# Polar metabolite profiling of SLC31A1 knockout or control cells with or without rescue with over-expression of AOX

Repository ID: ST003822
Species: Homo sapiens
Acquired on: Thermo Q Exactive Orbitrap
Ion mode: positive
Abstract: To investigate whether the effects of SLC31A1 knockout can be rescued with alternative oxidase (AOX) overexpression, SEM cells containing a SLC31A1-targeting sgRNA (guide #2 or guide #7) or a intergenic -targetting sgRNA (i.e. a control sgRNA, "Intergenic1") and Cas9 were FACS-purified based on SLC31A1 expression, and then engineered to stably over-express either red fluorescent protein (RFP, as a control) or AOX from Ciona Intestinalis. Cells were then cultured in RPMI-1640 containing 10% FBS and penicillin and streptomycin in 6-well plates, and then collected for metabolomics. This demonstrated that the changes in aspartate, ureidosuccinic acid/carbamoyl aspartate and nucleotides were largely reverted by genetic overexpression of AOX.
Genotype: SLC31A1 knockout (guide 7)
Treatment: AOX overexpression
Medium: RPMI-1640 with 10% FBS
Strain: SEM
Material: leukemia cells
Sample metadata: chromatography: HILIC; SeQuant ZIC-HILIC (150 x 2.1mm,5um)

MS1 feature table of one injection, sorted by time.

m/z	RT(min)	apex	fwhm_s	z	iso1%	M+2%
216.063	9.04	8.2e4	10	-	-	-
257.088	9.04	7.6e4	10	-	-	-
525.156	9.06	4.2e5	10	-	-	-
543.168	9.06	1.9e5	12	-	-	-
272.088	9.06	1.9e5	18	-	-	-
405.112	9.06	1.8e5	39	-	-	-
231.061	9.06	1.7e5	10	-	-	-
170.045	9.06	1.5e5	39	-	-	-
321.079	9.06	1.5e5	22	-	-	-
143.154	9.06	1.0e5	441	-	-	-
686.091	9.06	1.0e5	9	-	-	-
340.113	9.06	9.3e4	12	-	-	-
253.092	9.06	9.3e4	24	-	-	-
309.092	9.06	8.1e4	9	-	-	-
314.134	9.06	7.9e4	33	-	-	-
295.113	9.09	3.6e5	49	-	-	-
90.091	9.09	1.7e5	43	-	-	-
301.113	9.09	1.4e5	15	-	-	-
124.063	9.09	1.4e5	30	-	-	-
251.185	9.09	1.0e5	52	-	-	-
171.029	9.09	9.5e4	24	-	-	-
146.980	9.09	9.1e4	92	-	-	-
387.090	9.09	8.2e4	13	-	-	-
339.102	9.11	3.6e5	25	-	-	-
364.097	9.11	2.6e5	27	-	-	-
271.043	9.11	8.3e4	16	-	-	-
301.052	9.14	4.1e5	15	-	-	-
420.124	9.14	1.8e5	16	-	-	-
301.066	9.14	1.2e5	10	-	-	-
214.082	9.14	1.0e5	9	-	-	-
190.071	9.16	4.1e5	16	-	-	-
172.060	9.16	3.0e5	24	-	-	-
289.053	9.16	2.4e5	34	-	-	-
127.039	9.16	2.3e5	22	-	-	-
265.111	9.16	2.1e5	39	-	-	-
345.042	9.16	1.6e5	15	-	-	-
414.123	9.16	1.4e5	37	-	-	-
569.144	9.16	1.4e5	27	-	-	-
346.112	9.16	1.4e5	53	-	-	-
409.096	9.16	1.1e5	34	-	-	-
407.128	9.16	1.1e5	56	-	-	-
332.097	9.16	1.0e5	16	-	-	-
254.087	9.16	1.0e5	13	-	-	-
216.050	9.16	9.7e4	30	-	-	-
334.123	9.16	9.2e4	15	-	-	-
450.104	9.16	8.8e4	12	-	-	-
361.075	9.16	7.0e4	7	-	-	-
410.128	9.19	3.7e5	34	-	-	-
340.086	9.19	3.0e5	25	-	-	-
400.097	9.19	1.3e5	13	-	-	-
360.139	9.19	1.3e5	19	-	-	-
424.108	9.19	1.3e5	43	-	-	-
267.098	9.19	1.3e5	10	-	-	-
421.107	9.19	1.2e5	37	-	-	-
416.087	9.19	1.1e5	22	-	-	-
259.042	9.19	1.0e5	9	-	-	-
315.080	9.19	1.0e5	33	-	-	-
473.118	9.19	1.0e5	12	-	-	-
317.047	9.19	9.1e4	15	-	-	-
320.097	9.19	8.8e4	13	-	-	-
359.059	9.19	8.8e4	19	-	-	-
447.072	9.19	8.6e4	16	-	-	-
333.102	9.19	8.3e4	12	-	-	-
318.081	9.19	7.8e4	10	-	-	-
351.139	9.19	7.5e4	21	-	-	-
164.055	9.21	3.7e5	15	-	-	-
238.092	9.21	2.5e5	25	-	-	-
316.063	9.21	2.1e5	13	-	-	-
155.045	9.21	1.8e5	16	-	-	-
407.081	9.21	1.5e5	28	-	-	-
432.123	9.21	1.1e5	19	-	-	-
401.069	9.21	1.1e5	44	-	-	-
423.123	9.21	1.0e5	12	-	-	-
352.123	9.21	8.2e4	9	-	-	-
323.107	9.23	4.1e5	18	-	-	-
144.066	9.23	3.4e5	21	-	-	-
291.069	9.23	3.2e5	12	-	-	-
363.052	9.23	2.2e5	18	-	-	-
232.093	9.23	1.3e5	25	-	-	-
449.089	9.23	1.3e5	22	-	-	-
241.082	9.23	9.9e4	24	-	-	-
389.070	9.23	9.7e4	18	-	-	-
359.108	9.23	9.4e4	28	-	-	-
449.103	9.23	9.0e4	33	-	-	-
202.119	9.23	7.9e4	22	-	-	-
180.087	9.26	3.1e5	18	-	-	-
412.041	9.26	1.1e5	18	-	-	-
480.134	9.26	8.5e4	15	-	-	-
470.112	9.26	7.7e4	7	-	-	-
148.053	9.28	3.7e5	13	-	-	-
347.095	9.28	2.3e5	43	-	-	-
369.053	9.28	1.9e5	25	-	-	-
190.082	9.28	1.4e5	34	-	-	-
88.112	9.28	1.4e5	28	-	-	-
101.060	9.28	1.4e5	37	-	-	-
509.113	9.28	1.2e5	10	-	-	-
175.071	9.28	1.0e5	12	-	-	-
266.135	9.28	1.0e5	27	-	-	-
146.081	9.28	1.0e5	120	-	-	-
244.165	9.28	9.6e4	30	-	-	-
